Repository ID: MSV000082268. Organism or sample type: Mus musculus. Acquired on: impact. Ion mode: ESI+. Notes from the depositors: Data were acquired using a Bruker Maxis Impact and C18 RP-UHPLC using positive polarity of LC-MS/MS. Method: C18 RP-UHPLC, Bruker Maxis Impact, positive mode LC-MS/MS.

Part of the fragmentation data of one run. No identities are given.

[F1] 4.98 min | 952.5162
120.0793 28
226.1152 35
227.0995 67
245.1251 29
326.1670 52
340.1573 61
342.1774 30
453.2391 28
455.2570 34
457.2594 78
458.2642 28
583.3157 100
584.3186 32
609.3306 26
638.3424 41
809.4073 28
908.4760 27
933.5261 29

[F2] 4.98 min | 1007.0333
201.1202 36
226.1151 23
227.0998 68
249.1232 29
300.1884 61
326.1668 54
340.1569 53
342.1764 25
453.2413 35
455.2586 34
463.2474 23
475.2158 100
476.2175 22
583.3156 95
584.3181 32
638.3417 37
809.4072 26
933.5267 24

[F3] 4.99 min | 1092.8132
120.0792 53
146.1149 25
187.1411 65
215.1353 23
226.1162 23
323.1659 58
392.1874 100
393.1886 22
395.2216 33
407.1879 28
410.1964 64
491.2551 62
526.2629 27
640.3577 53
641.3620 23
654.3733 50
655.3627 46
673.3291 27

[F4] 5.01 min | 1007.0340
120.0794 41
201.1206 43
226.1149 32
227.1006 70
245.1251 29
296.1916 29
300.1877 73
308.1930 28
326.1671 60
340.1576 66
342.1779 34
392.1875 31
453.2405 39
455.2567 37
475.2138 82
583.3130 100
584.3196 40
638.3400 39

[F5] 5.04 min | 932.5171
86.0959 50
136.0737 100
169.1311 90
183.1470 40
197.1256 59
211.1406 49
231.1680 87
258.1041 47
292.1255 56
339.1989 46
441.3010 53
667.8340 52
688.3388 38
730.9445 39
731.4423 38
801.4222 60
914.5048 86
915.5097 44

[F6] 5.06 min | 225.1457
95.0842 6
109.0636 5
121.0617 4
121.0958 5
149.0622 6
149.0966 8
153.0487 5
164.1173 5
167.0644 5
168.0731 8
177.0871 19
195.1005 28
210.1213 38
225.1454 100

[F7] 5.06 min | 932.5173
86.0955 41
101.0696 38
120.0789 44
136.0734 100
169.1304 92
183.1474 42
197.1248 73
211.1403 53
231.1677 78
258.1052 39
292.1258 39
326.1671 45
339.1974 42
392.1873 38
441.3014 49
668.3351 39
801.4271 41
914.5038 61

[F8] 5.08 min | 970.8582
136.0735 47
169.1304 41
183.1466 54
197.1256 39
211.1413 57
219.0757 48
231.1672 100
339.1982 96
344.1233 48
410.2342 49
441.3013 53
557.3004 37
656.2983 58
670.3823 40
730.9425 38
783.4644 40
803.3652 45
916.4467 42

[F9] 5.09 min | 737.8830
70.0654 12
86.0954 32
120.0795 12
136.0733 54
153.0623 12
171.0735 72
183.1465 43
211.1390 27
219.0773 100
231.1664 23
247.0690 17
339.1989 28
407.2327 16
410.2362 21
557.3012 15
607.2915 16
670.3878 12
730.3265 12

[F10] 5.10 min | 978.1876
86.0961 39
136.0733 44
169.1310 50
183.1467 87
187.1420 31
211.1410 62
219.0763 92
231.1666 100
247.0706 40
339.1990 75
344.1238 53
410.2344 38
441.3004 33
656.2953 41
730.9434 32
895.8329 30
896.1680 41
896.4980 38

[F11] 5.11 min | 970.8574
136.0736 51
169.1309 40
183.1464 55
197.1260 41
211.1406 66
219.0764 46
231.1671 100
247.0706 35
292.1249 38
339.1982 97
344.1223 54
410.2345 49
421.1660 37
441.2994 48
557.2982 33
656.2994 52
670.3825 33
803.3651 39

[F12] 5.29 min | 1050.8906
86.0959 15
120.0791 48
136.0740 22
169.1306 17
187.1414 100
197.1256 13
211.1409 18
215.1359 33
226.1156 12
231.1665 28
278.1453 15
292.1237 12
296.1558 14
367.2314 12
395.2242 17
441.3036 13
526.2635 16
730.9436 13

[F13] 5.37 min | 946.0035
86.0954 15
120.0792 55
136.0744 22
169.1311 19
183.1455 13
187.1412 100
188.1445 13
197.1255 13
211.1409 11
215.1368 26
226.1153 15
231.1657 17
278.1467 18
292.1258 13
296.1583 14
323.1694 9
367.2292 9
395.2255 15

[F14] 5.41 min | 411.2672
170.1140 2
212.1062 2
243.0936 1
254.1101 1
286.1389 17
287.1445 6
337.2293 2
409.2498 11
411.2671 100

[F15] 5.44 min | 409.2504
286.1421 15
335.2132 4
407.2369 12
409.2513 100

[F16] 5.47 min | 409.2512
91.0518 3
119.0843 3
147.1171 3
193.0465 3
295.1436 3
335.2169 3
353.2459 9
407.2362 6
409.2510 100

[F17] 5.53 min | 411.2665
147.1140 3
182.1130 3
229.1098 5
247.1162 4
265.1284 7
303.1410 4
409.2507 100
411.2644 38

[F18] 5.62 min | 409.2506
135.1154 5
269.1275 9
357.2734 5
358.2791 5
407.2365 25
409.2514 100

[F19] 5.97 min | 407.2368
105.0680 4
133.1011 5
145.0988 5
147.1135 6
157.0992 4
159.1156 4
185.1274 4
199.1476 8
211.1434 6
213.1614 8
227.1397 5
238.2465 4
333.2033 7
369.1911 4
369.2765 19
370.2795 7
405.2259 7
407.2355 100

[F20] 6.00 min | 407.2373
95.0861 8
109.0988 9
135.1161 10
147.1159 9
149.1300 8
161.1313 8
163.1461 6
175.1464 9
193.1224 7
215.1760 8
221.1483 6
235.1678 7
247.1656 9
261.1830 9
357.2759 75
358.2783 13
405.2227 13
407.2358 100

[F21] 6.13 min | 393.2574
107.0849 3
131.0020 4
335.1870 5
369.1914 4
391.2416 11
393.2578 100

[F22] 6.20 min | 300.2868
79.0545 5
81.0695 5
82.0648 2
83.0849 4
93.0694 4
95.0844 8
96.0789 3
97.1010 4
107.0853 3
109.1010 4
121.1004 3
252.2657 43
253.2699 7
262.2494 3
264.2655 36
265.2698 7
282.2766 100
283.2787 18

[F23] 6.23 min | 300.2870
79.0544 4
81.0693 6
82.0663 4
83.0872 6
93.0693 8
95.0846 9
96.0800 6
97.1001 3
107.0850 5
109.1012 5
198.2192 3
252.2665 48
253.2675 5
264.2660 37
265.2673 7
282.2772 100
283.2791 15
284.2835 4

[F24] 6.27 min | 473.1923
95.0853 10
98.9825 17
137.1313 7
149.1311 7
155.0107 8
173.0175 10
263.2339 7
299.2547 27
300.2603 8
306.2778 28
337.2001 9
337.2699 100
387.1401 7
405.1587 35
406.1576 10
423.1714 34
470.2566 17
471.2700 17

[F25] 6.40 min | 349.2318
109.1022 5
131.0016 11
149.0092 10
156.0363 9
293.0503 6
347.2166 8
349.2306 100

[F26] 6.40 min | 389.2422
81.0697 74
91.0529 54
93.0695 52
95.0855 74
105.0698 36
107.0863 44
119.0851 35
121.0983 100
125.0963 38
131.0869 47
133.1058 37
135.1169 72
137.0920 38
147.1144 93
149.1319 53
159.1160 37
335.2530 55
389.2430 74

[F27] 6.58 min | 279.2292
67.0562 22
79.0541 12
81.0704 83
93.0696 27
95.0854 100
105.0691 9
107.0837 19
109.1001 40
121.0998 11
123.1155 11
131.0837 19
133.1018 9
135.1147 18
136.9284 16
147.1163 8
149.1330 12
201.0428 10
219.0566 10

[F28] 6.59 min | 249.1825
130.9991 1
137.0563 6
152.0145 2
165.0223 11
178.0300 4
192.0438 2
193.0533 8
193.1209 25
194.1283 2
208.0768 100
209.0813 8
249.1831 10

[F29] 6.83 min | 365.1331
243.0947 6
323.1873 4
341.1998 6
349.2138 6
359.2039 6
365.1329 100

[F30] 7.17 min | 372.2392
93.0684 29
95.0861 24
107.0851 24
109.1003 22
112.0279 17
119.0843 14
121.1011 33
131.0002 81
131.0859 25
135.1157 36
147.1150 21
149.0113 74
167.0198 30
196.1083 16
261.2177 25
317.1764 100
335.1855 96
336.1858 17

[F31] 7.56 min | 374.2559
81.0694 28
95.0851 41
109.1007 36
121.1009 17
123.1151 15
131.0009 47
133.0993 19
147.1160 17
149.0104 48
161.1304 17
167.0208 15
245.2247 26
263.2352 38
319.1933 31
337.2033 100
337.2725 22
338.2062 22
355.2155 17

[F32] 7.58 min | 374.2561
81.0698 30
93.0701 14
95.0853 40
109.1004 24
112.0276 16
123.1158 16
131.0005 45
133.0995 17
147.1159 16
149.0108 42
161.1316 16
167.0215 15
245.2256 16
263.2361 29
319.1930 28
337.2031 100
337.2712 16
338.2051 18

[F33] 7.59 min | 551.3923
112.0277 27
121.0313 8
131.0008 24
149.0107 35
167.0219 20
197.1188 37
206.1225 33
223.0468 9
243.1413 41
263.2344 18
319.1904 23
337.2017 85
338.2047 18
355.2102 10
374.2557 100
374.7567 52
375.2591 10
393.2299 6

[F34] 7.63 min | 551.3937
95.0855 4
131.0007 15
149.0112 17
167.0216 7
197.1183 30
206.1231 23
243.1418 17
263.2346 8
319.1916 17
320.1962 4
337.2025 67
337.2706 6
338.2067 15
355.2144 7
374.2555 100
374.7573 56
375.2595 14
393.2292 6

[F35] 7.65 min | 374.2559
81.0704 17
95.0853 32
109.1005 22
121.1006 13
123.1157 20
131.0006 26
133.1002 21
135.1155 12
147.1161 14
149.0109 27
161.1311 16
167.0214 13
245.2246 20
263.2350 39
319.1923 28
337.2024 100
337.2707 12
338.2061 18

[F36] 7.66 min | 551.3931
109.1003 4
131.0005 16
149.0111 24
167.0219 10
197.1182 35
206.1234 28
243.1418 16
263.2354 8
319.1924 20
320.1953 5
337.2028 79
337.2705 7
338.2072 16
355.2140 9
374.2555 100
374.7572 57
375.2590 13
393.2285 7

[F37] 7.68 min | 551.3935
131.0007 22
149.0111 20
167.0215 9
197.1181 32
206.1229 27
243.1415 18
263.2363 13
319.1924 16
337.2030 77
338.2066 15
355.2127 10
374.2557 100
374.7584 55
375.2581 12
376.1715 10
393.2296 8
509.2761 21
510.2793 8

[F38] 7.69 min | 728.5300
197.1172 2
206.1229 1
243.1422 1
337.2025 2
374.2550 13
374.3014 21
374.7578 7
375.2587 2
375.3028 5
376.3077 1
377.2643 100
378.2676 17
379.2680 2

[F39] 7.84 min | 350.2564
93.0187 22
95.0858 15
99.0211 10
103.0230 7
112.0277 78
121.0323 21
131.0006 56
149.0101 77
167.0208 16
223.0468 51
224.0546 9
231.1439 10
295.1931 12
313.2033 58
313.2718 14
314.2106 7
331.2130 100
332.2170 25

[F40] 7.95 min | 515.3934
112.0274 23
121.0326 6
131.0012 13
149.0113 17
167.0209 5
223.0469 23
231.1417 50
240.1454 8
295.1922 9
313.2028 21
331.2130 44
332.2173 9
350.2560 100
350.7570 42
351.2605 9
387.2393 30
388.2451 8
405.2496 14

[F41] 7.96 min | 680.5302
231.1419 3
350.2560 16
350.7578 8
351.2585 2
353.2642 100
354.2675 15
355.2708 1
387.2385 1

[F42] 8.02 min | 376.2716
95.0852 32
107.0848 16
109.1005 26
112.0282 58
121.0995 44
131.0008 33
135.1153 55
149.0103 37
149.1321 26
167.0211 18
223.0469 36
247.2404 33
265.2511 66
321.2073 29
339.2194 100
339.2880 37
340.2217 26
357.2309 35

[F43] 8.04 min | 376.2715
95.0854 19
107.0843 13
112.0281 51
121.0333 17
121.1001 32
131.0018 30
135.1152 23
139.1108 14
149.0110 41
223.0489 38
244.1488 13
247.2402 18
265.2499 24
321.2103 34
339.2192 100
339.2854 24
340.2206 18
357.2293 43

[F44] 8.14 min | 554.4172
112.0285 16
123.1152 12
135.1149 9
149.0111 14
207.1285 12
223.0476 15
244.1497 42
283.2598 22
321.2119 18
339.2177 67
340.2245 17
340.3208 100
341.3232 19
357.2314 16
376.2710 84
376.7741 58
377.2747 15
395.2473 11

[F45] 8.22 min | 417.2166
98.9754 7
116.9864 2
309.1895 3
325.2135 100
326.2173 18
327.2234 5
399.1809 3
415.2126 5

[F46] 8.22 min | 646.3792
161.0588 24
162.0618 3
175.1108 9
176.1134 1
177.0916 4
205.0858 4
217.1211 96
218.1241 10
219.1277 2
255.1376 2
261.1474 52
262.1511 7
269.1528 3
325.2147 100
326.2186 20
327.2210 3
367.2237 6
391.2276 4

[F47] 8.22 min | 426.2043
325.2148 100
326.2219 22
327.2235 8
338.0947 26
339.0920 7

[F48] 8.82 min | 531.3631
195.0986 15
251.1241 6
337.2699 6
365.1062 12
529.4041 13
531.3632 100

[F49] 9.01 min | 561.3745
225.1092 21
226.1139 5
279.1558 4
281.1358 5
337.2666 5
359.2622 4
559.3957 14
561.3758 100

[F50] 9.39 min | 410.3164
81.0705 7
95.0855 4
135.1162 5
150.0663 14
151.0741 100
152.0800 12
163.1481 5
165.0898 8
175.1114 4
177.0887 8
189.0901 21
190.0973 5
191.1047 24
192.1089 4
203.1049 11
205.1207 9
206.1300 7
217.1211 6

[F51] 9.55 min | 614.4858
308.3300 50
309.3361 8
342.3155 100
343.3171 26
344.3201 4
455.3981 48
456.4009 22
467.4188 15
468.4247 7
483.3925 7
614.4917 9

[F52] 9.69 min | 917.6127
259.1685 10
415.1752 96
416.1790 21
471.2374 87
472.2403 21
527.3005 100
528.3035 28
563.2263 19
581.2365 26
582.2412 12
583.3586 10
619.2879 12
637.3002 21
675.3503 17
676.3594 9
693.3617 9
731.4126 15
732.4153 12

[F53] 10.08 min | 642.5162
336.3627 50
337.3646 10
370.3480 100
371.3488 48
372.3562 6
483.4308 69
484.4350 27
485.4357 6
495.4543 12
496.4547 7
511.4291 8
642.5216 17

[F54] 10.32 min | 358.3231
161.0972 6
163.1151 4
203.1435 10
205.1573 5
206.1674 4
217.1585 8
219.1735 100
220.1781 18
273.2195 18
343.2997 16
344.3100 4

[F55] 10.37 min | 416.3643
95.0835 1
122.0722 2
123.0804 2
135.0798 2
137.0593 1
149.0971 1
150.0672 14
151.0749 100
152.0806 15
163.0746 1
163.1103 1
164.0825 2
165.0924 1
177.0895 7
191.1063 17
192.1090 3
205.1224 3
416.3653 23

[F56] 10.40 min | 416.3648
122.0720 3
123.0773 4
135.0772 1
145.1020 2
149.0277 1
149.0961 2
150.0682 18
151.0748 100
152.0810 16
153.0841 1
164.0809 3
177.0904 4
191.1075 18
192.1095 3
205.1251 2
416.3628 12

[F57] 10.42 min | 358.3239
161.0988 7
161.1299 3
163.1108 3
203.1438 17
205.1565 4
217.1574 3
219.1738 100
220.1783 13
221.1842 4
231.1694 3
273.2229 12
274.2255 4
343.2987 18
344.3033 6

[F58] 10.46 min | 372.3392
217.1591 24
232.1842 5
233.1898 100
234.1942 21
